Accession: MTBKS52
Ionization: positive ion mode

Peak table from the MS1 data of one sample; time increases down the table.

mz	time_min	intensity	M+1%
491.433	17.18	1.5e1	-
559.377	17.18	1.5e1	-
581.574	17.19	5.4e1	-
661.638	17.19	4.5e1	-
597.613	17.19	4.3e1	-
703.678	17.19	3.7e1	-
611.524	17.19	3.2e1	-
326.876	17.19	2.9e1	-
533.472	17.19	2.9e1	-
802.793	17.19	2.3e1	-
500.508	17.19	1.7e1	-
476.410	17.19	1.3e1	-
643.583	17.20	4.7e1	-
560.510	17.20	4.6e1	-
556.581	17.20	3.3e1	-
422.338	17.20	3.2e1	-
639.653	17.20	3.0e1	-
754.718	17.20	2.3e1	-
393.301	17.20	2.0e1	-
741.707	17.20	2.0e1	-
595.594	17.21	5.1e1	-
663.657	17.21	4.7e1	-
362.929	17.21	4.6e1	-
684.633	17.21	4.4e1	-
399.317	17.21	4.1e1	-
520.475	17.21	3.7e1	-
304.971	17.21	3.7e1	-
584.611	17.21	3.2e1	-
440.945	17.21	2.3e1	-
537.908	17.21	2.3e1	-
673.887	17.21	2.0e1	-
706.718	17.22	4.6e1	-
553.544	17.22	4.4e1	-
362.922	17.22	4.3e1	-
657.587	17.22	3.6e1	-
215.124	17.22	3.5e1	-
498.901	17.22	3.1e1	-
751.515	17.22	2.9e1	-
555.560	17.22	2.8e1	-
102.089	17.22	2.2e1	-
569.856	17.22	1.5e1	-
576.402	17.22	1.3e1	-
649.641	17.23	5.9e1	-
628.562	17.23	5.8e1	-
714.665	17.23	4.5e1	-
146.982	17.23	2.5e1	-
509.480	17.23	2.2e1	-
554.438	17.23	1.8e1	-
413.264	17.23	6.3e1	-
690.668	17.23	6.2e1	-
686.646	17.23	5.1e1	-
531.397	17.23	4.2e1	-
587.520	17.23	4.1e1	-
689.661	17.23	4.0e1	-
487.355	17.23	3.6e1	-
712.668	17.23	3.1e1	-
492.458	17.23	2.0e1	-
399.311	17.24	5.9e1	26
628.577	17.24	5.7e1	-
704.675	17.24	4.5e1	-
229.139	17.24	4.2e1	-
619.438	17.24	3.2e1	-
561.502	17.24	2.8e1	-
103.955	17.24	2.7e1	-
186.149	17.24	2.1e1	-
708.526	17.24	1.6e1	-
705.831	17.24	1.4e1	-
331.211	17.24	1.3e1	-
609.602	17.25	6.1e1	-
536.514	17.25	6.1e1	-
656.604	17.25	4.8e1	-
730.687	17.25	4.1e1	-
508.485	17.25	3.4e1	-
547.495	17.25	3.4e1	-
494.463	17.25	2.1e1	-
444.330	17.25	1.8e1	-
124.088	17.25	1.3e1	-
182.188	17.26	3.3e1	-
544.481	17.26	3.0e1	-
742.716	17.26	2.1e1	-
741.856	17.26	1.9e1	-
644.907	17.26	1.3e1	-
680.670	17.27	6.1e1	-
716.684	17.27	4.4e1	-
659.618	17.27	4.4e1	-
675.653	17.27	3.7e1	-
641.555	17.27	2.6e1	-
521.474	17.27	2.2e1	-
702.863	17.27	2.2e1	-
490.423	17.27	1.3e1	-
147.933	17.27	1.3e1	-
658.623	17.28	6.1e1	-
652.666	17.28	5.6e1	-
647.616	17.28	5.3e1	-
526.531	17.28	4.3e1	-
720.709	17.28	3.5e1	-
525.510	17.28	2.9e1	-
541.560	17.28	2.1e1	-
620.421	17.28	2.0e1	-
548.508	17.28	5.4e1	-
